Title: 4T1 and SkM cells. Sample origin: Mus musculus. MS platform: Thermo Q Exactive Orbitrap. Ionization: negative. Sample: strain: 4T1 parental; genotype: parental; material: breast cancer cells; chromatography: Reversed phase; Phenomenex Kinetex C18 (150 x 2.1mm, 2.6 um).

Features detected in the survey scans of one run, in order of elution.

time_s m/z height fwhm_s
163 127.896 4.9e3 5
163 389.096 3.1e3 10
163 431.320 2.7e3 5
163 329.271 2.7e3 8
163 155.873 1.5e4 19
163 844.608 1.1e4 24
163 287.223 6.6e3 4
163 301.238 4.0e3 4
163 110.991 3.9e3 12
163 344.979 3.4e3 19
163 185.082 3.1e3 9
163 148.906 2.6e3 3
163 113.023 2.4e3 5
163 165.040 2.3e3 3
163 116.892 2.3e3 24
164 184.915 4.7e3 23
164 156.066 2.9e3 19
164 208.934 2.6e3 5
165 500.279 2.6e4 6
165 818.592 2.4e4 28
165 160.934 1.5e4 43
165 415.306 8.0e3 2
165 820.600 4.5e3 28
165 806.585 4.1e3 26
165 327.180 3.8e3 16
165 100.003 3.1e3 5
165 509.261 2.7e3 9
165 389.519 2.6e3 8
165 187.072 2.3e3 11
165 267.233 4.3e4 3
165 92.024 3.3e4 2
165 118.931 3.1e4 8
165 133.051 3.0e4 2
165 109.039 2.0e4 2
165 124.050 1.5e4 2
165 172.957 1.2e4 17
165 832.608 1.1e4 27
165 129.975 6.0e3 20
165 597.528 5.7e3 3
165 294.982 5.5e3 8
165 113.988 5.4e3 9
165 226.801 5.3e3 7
165 227.793 4.1e3 18
165 150.001 3.9e3 37
165 103.002 3.9e3 45
165 209.004 3.9e3 26
165 170.943 3.9e3 16
165 79.956 3.8e3 8
165 870.623 3.7e3 6
165 240.100 3.5e3 5
165 755.527 3.3e3 9
165 424.272 3.2e3 25
165 300.100 3.1e3 15
165 149.060 3.1e3 4
165 116.962 2.3e3 6
165 102.018 2.3e3 10
166 107.035 6.4e4 2
166 90.008 2.4e4 3
166 91.029 2.4e4 5
166 72.992 2.7e3 8
166 501.281 7.6e3 6
166 680.550 3.0e3 12
167 194.988 1.5e4 31
167 144.991 6.0e3 10
167 528.274 3.4e3 5
167 309.175 2.7e3 11
167 305.249 1.2e4 2
167 171.019 3.6e3 32
168 131.035 6.3e4 4
168 331.264 2.0e4 2
168 170.046 1.3e4 4
168 159.030 1.2e4 2
168 134.035 1.1e4 3
168 194.905 9.3e3 28
168 144.041 4.6e3 7
168 178.880 3.0e3 7
168 171.041 1.9e3 5
168 107.035 5.6e4 2
168 145.051 3.5e4 5
168 118.931 3.2e4 4
168 133.051 3.0e4 2
168 132.056 2.6e4 2
168 130.040 2.4e4 6
168 109.039 2.3e4 2
168 120.055 2.1e4 8
168 121.051 1.9e4 6
168 118.040 1.4e4 7
168 147.067 1.4e4 5
168 124.050 1.3e4 3
168 171.067 1.2e4 7
168 99.924 1.2e4 12
168 159.067 1.2e4 2
168 136.050 1.2e4 2
168 110.035 1.0e4 5
168 82.040 8.1e3 6
168 157.871 7.8e3 4
168 223.020 4.1e3 13
168 198.931 4.1e3 24
168 182.921 4.1e3 7
168 68.994 2.8e3 2
